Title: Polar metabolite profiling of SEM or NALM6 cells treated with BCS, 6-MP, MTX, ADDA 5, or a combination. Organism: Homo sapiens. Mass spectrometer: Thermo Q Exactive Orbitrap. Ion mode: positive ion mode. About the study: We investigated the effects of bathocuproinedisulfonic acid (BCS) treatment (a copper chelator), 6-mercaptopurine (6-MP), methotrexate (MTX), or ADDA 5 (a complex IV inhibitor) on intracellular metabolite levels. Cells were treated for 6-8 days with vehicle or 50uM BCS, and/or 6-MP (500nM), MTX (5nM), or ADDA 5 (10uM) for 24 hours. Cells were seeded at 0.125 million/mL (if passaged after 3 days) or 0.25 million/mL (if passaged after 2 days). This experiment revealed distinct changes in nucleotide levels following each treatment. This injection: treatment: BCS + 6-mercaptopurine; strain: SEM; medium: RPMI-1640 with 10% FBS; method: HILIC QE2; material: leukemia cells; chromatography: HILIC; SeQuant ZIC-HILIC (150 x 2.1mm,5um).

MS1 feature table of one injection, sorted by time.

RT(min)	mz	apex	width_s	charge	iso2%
7.38	320.078	1.4e5	9	-	-
7.40	124.082	8.4e5	19	-	-
7.40	220.119	2.3e5	12	-	-
7.40	175.098	2.0e5	16	-	-
7.40	148.087	2.0e5	37	-	-
7.40	120.056	1.8e5	40	-	-
7.40	138.086	1.5e5	27	-	-
7.43	293.098	7.3e5	10	-	-
7.50	113.071	1.4e6	6	-	-
7.50	117.066	1.4e6	6	-	-
7.50	155.093	1.0e6	6	-	-
7.50	130.098	9.9e5	6	-	-
7.50	131.082	9.3e5	6	-	-
7.50	114.066	9.1e5	6	-	-
7.50	115.087	8.9e5	7	-	-
7.50	85.040	8.9e5	18	-	-
7.50	142.098	8.8e5	9	-	-
7.50	126.066	8.5e5	10	-	-
7.50	75.055	8.3e5	9	-	-
7.50	136.087	8.3e5	15	-	-
7.50	87.055	8.2e5	18	-	-
7.50	128.082	8.1e5	6	-	-
7.50	154.097	7.2e5	10	-	-
7.50	124.083	7.2e5	18	-	-
7.50	156.077	7.1e5	10	-	-
7.50	79.021	6.9e5	19	-	-
7.50	138.066	6.8e5	28	-	-
7.50	89.071	6.8e5	9	-	-
7.50	143.082	6.8e5	6	-	-
7.50	123.079	6.7e5	19	-	-
7.50	138.103	6.6e5	28	-	-
7.50	169.108	6.5e5	9	-	-
7.50	111.055	6.5e5	6	-	-
7.50	170.093	6.0e5	9	-	-
7.50	100.112	5.8e5	15	-	-
7.50	158.092	5.5e5	7	-	-
7.50	127.087	5.4e5	6	-	-
7.50	144.077	5.2e5	7	-	-
7.50	100.087	5.1e5	28	-	-
7.50	84.056	4.8e5	9	-	-
